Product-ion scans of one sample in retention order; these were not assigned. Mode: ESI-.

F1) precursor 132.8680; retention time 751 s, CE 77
strong (>30%): 132.868
weak (<5%): 79.069

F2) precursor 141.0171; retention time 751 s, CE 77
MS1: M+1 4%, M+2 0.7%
strong (>30%): 59.014

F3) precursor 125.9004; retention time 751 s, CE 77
strong (>30%): 125.900
weak (<5%): 44.223 120.790

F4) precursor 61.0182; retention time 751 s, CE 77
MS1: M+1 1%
strong (>30%): 61.018

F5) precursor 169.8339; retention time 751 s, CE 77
strong (>30%): 56.354 65.900 67.831 69.510 97.160 105.833

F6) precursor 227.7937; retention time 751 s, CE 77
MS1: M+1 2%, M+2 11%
strong (>30%): 125.900 127.897
medium (5-30%): 56.100 172.698 211.464 227.794

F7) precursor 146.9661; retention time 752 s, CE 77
strong (>30%): 61.988
weak (<5%): 45.994 57.976

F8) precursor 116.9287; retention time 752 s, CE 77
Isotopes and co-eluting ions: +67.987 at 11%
strong (>30%): 99.926 116.929
medium (5-30%): 73.029
weak (<5%): 49.982

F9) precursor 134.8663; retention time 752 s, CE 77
strong (>30%): 134.866
medium (5-30%): 99.926
weak (<5%): 71.938

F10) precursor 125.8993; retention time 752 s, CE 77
strong (>30%): 125.900
weak (<5%): 53.337 54.080 57.740 63.770 80.297

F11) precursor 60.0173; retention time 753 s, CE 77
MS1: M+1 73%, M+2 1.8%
strong (>30%): 60.017

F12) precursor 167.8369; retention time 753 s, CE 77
strong (>30%): 132.868
medium (5-30%): 167.837
weak (<5%): 50.066 137.956

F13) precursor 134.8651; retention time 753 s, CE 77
strong (>30%): 134.866
weak (<5%): 99.926

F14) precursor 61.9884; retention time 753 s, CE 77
strong (>30%): 61.988
medium (5-30%): 45.994

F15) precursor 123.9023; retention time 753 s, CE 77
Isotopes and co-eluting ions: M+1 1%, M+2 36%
strong (>30%): 123.902
weak (<5%): 41.015 56.025 82.041

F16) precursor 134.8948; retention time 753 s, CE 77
strong (>30%): 134.895
medium (5-30%): 99.926

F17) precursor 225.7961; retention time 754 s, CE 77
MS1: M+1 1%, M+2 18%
strong (>30%): 125.900
medium (5-30%): 123.902 127.897 225.796

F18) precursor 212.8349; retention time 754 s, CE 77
strong (>30%): 114.936
medium (5-30%): 123.902 212.836
weak (<5%): 129.180

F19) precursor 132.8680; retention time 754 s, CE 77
strong (>30%): 132.868
weak (<5%): 115.004

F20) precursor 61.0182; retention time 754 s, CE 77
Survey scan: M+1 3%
strong (>30%): 61.018

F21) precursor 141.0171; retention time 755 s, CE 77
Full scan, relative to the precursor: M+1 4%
strong (>30%): 59.014

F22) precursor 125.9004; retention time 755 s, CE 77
strong (>30%): 125.900
weak (<5%): 54.489 58.485 123.055

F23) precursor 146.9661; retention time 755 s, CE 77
strong (>30%): 61.988
weak (<5%): 45.994

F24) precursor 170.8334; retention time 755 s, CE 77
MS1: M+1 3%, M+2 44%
strong (>30%): 170.833
medium (5-30%): 100.069 120.929

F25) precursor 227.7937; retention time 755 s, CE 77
strong (>30%): 125.900 127.897
medium (5-30%): 82.911 227.794

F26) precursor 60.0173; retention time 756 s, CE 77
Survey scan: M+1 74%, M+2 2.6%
strong (>30%): 60.017

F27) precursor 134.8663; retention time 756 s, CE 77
strong (>30%): 134.866
medium (5-30%): 99.926
weak (<5%): 66.059

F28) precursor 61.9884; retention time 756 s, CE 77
strong (>30%): 61.988
medium (5-30%): 45.994

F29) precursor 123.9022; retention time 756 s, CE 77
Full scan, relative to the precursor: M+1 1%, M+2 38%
strong (>30%): 123.902
weak (<5%): 41.015 45.039 66.890 83.025

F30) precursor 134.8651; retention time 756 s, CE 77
strong (>30%): 134.866
medium (5-30%): 99.926

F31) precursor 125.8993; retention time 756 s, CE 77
strong (>30%): 125.900
weak (<5%): 47.824 59.654 64.965 92.425

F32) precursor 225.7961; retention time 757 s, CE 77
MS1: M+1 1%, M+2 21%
strong (>30%): 125.900
medium (5-30%): 123.902 127.897 225.796

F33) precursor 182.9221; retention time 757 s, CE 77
strong (>30%): 83.025
medium (5-30%): 105.045 114.920 182.922

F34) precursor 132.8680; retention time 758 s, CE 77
strong (>30%): 132.868
weak (<5%): 45.954 115.004

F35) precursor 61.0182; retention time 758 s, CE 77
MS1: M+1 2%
strong (>30%): 61.018
weak (<5%): 53.944

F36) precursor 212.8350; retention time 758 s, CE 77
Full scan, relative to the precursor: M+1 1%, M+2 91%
strong (>30%): 114.936
medium (5-30%): 123.902 212.835
weak (<5%): 122.868

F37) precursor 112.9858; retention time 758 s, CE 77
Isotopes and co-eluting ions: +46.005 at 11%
strong (>30%): 68.996
medium (5-30%): 40.789 58.047 74.266 112.986

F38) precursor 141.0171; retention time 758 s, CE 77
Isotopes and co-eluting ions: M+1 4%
strong (>30%): 59.014

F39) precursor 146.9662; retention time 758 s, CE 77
strong (>30%): 61.988
weak (<5%): 45.993

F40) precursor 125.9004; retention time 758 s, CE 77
strong (>30%): 125.900
weak (<5%): 45.792 46.261 47.147 54.538 57.662 64.629 73.345 102.754 106.052 108.623

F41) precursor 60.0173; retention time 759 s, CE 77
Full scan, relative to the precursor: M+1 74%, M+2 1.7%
strong (>30%): 60.017

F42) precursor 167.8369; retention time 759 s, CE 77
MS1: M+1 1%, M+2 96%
strong (>30%): 132.868
medium (5-30%): 167.837
weak (<5%): 64.660 106.463

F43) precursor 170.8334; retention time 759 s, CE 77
strong (>30%): 170.834
medium (5-30%): 100.117 101.506 135.887

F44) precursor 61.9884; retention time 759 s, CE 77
strong (>30%): 61.988
medium (5-30%): 45.994

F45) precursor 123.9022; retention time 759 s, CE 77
strong (>30%): 123.902
weak (<5%): 41.015 94.030

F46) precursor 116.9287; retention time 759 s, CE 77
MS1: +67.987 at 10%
strong (>30%): 99.926 116.929
medium (5-30%): 73.030
weak (<5%): 59.014

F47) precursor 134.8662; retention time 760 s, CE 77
strong (>30%): 134.866
medium (5-30%): 99.926
weak (<5%): 48.000 70.959

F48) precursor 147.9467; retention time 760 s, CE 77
strong (>30%): 103.957
medium (5-30%): 45.481 59.014 65.874 67.425 69.082 106.648 110.177 123.337

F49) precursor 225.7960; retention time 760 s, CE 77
strong (>30%): 125.900
medium (5-30%): 123.902 127.898 225.796

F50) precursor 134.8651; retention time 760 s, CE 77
strong (>30%): 134.866
medium (5-30%): 99.926
weak (<5%): 100.014 129.004

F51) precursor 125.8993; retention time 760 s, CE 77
strong (>30%): 125.900
weak (<5%): 40.962

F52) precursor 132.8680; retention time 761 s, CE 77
strong (>30%): 132.868
weak (<5%): 115.004

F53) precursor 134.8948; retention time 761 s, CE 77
strong (>30%): 134.895
medium (5-30%): 99.926

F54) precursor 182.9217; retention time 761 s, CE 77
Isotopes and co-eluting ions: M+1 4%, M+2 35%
strong (>30%): 83.025
medium (5-30%): 84.088 114.921 151.968 182.921
weak (<5%): 84.974

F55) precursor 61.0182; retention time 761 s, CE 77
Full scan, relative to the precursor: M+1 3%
strong (>30%): 61.018

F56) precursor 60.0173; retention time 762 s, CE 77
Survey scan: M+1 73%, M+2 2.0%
strong (>30%): 60.017

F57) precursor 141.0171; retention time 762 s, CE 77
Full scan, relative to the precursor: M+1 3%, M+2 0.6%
strong (>30%): 59.014

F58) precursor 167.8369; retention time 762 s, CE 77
strong (>30%): 132.868
medium (5-30%): 167.837
weak (<5%): 46.246 53.978 55.344 119.483 120.565

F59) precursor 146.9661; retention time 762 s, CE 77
strong (>30%): 61.988
weak (<5%): 45.994

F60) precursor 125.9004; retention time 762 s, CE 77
strong (>30%): 125.900
weak (<5%): 40.138 49.905 57.265 71.718 79.067 110.488 114.818

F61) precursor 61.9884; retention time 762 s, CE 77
strong (>30%): 61.988
medium (5-30%): 45.994

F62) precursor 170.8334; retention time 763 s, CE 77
strong (>30%): 170.834
medium (5-30%): 64.991 101.029

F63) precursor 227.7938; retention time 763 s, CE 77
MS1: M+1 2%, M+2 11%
strong (>30%): 125.900 127.897
medium (5-30%): 70.968 227.794

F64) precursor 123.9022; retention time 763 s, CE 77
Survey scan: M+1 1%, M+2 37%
strong (>30%): 123.902
weak (<5%): 83.058 96.135

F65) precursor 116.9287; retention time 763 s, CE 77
strong (>30%): 99.926 116.929
medium (5-30%): 73.030
weak (<5%): 56.927

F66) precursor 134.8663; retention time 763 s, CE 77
strong (>30%): 134.866
medium (5-30%): 99.926
weak (<5%): 63.918

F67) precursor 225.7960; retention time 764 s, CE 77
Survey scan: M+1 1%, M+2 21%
strong (>30%): 125.900 225.796
medium (5-30%): 123.902 127.898

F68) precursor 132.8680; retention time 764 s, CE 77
strong (>30%): 132.868
weak (<5%): 107.012

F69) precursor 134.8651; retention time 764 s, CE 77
strong (>30%): 134.866
medium (5-30%): 99.926
weak (<5%): 44.065 46.910

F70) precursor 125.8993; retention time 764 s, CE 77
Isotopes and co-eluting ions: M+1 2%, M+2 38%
strong (>30%): 125.900
weak (<5%): 43.792 52.035 91.416 96.226 98.784 101.729 121.630

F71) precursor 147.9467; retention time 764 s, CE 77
strong (>30%): 103.957
medium (5-30%): 40.038 76.388

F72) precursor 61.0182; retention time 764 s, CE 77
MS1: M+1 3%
strong (>30%): 61.018
weak (<5%): 57.048

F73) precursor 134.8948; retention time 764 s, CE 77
strong (>30%): 134.895
medium (5-30%): 99.926
weak (<5%): 45.960

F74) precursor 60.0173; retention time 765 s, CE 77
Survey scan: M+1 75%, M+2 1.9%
strong (>30%): 60.017

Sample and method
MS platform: Thermo Orbitrap Exploris 240
Run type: blank
This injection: material: Bacterial cells
Data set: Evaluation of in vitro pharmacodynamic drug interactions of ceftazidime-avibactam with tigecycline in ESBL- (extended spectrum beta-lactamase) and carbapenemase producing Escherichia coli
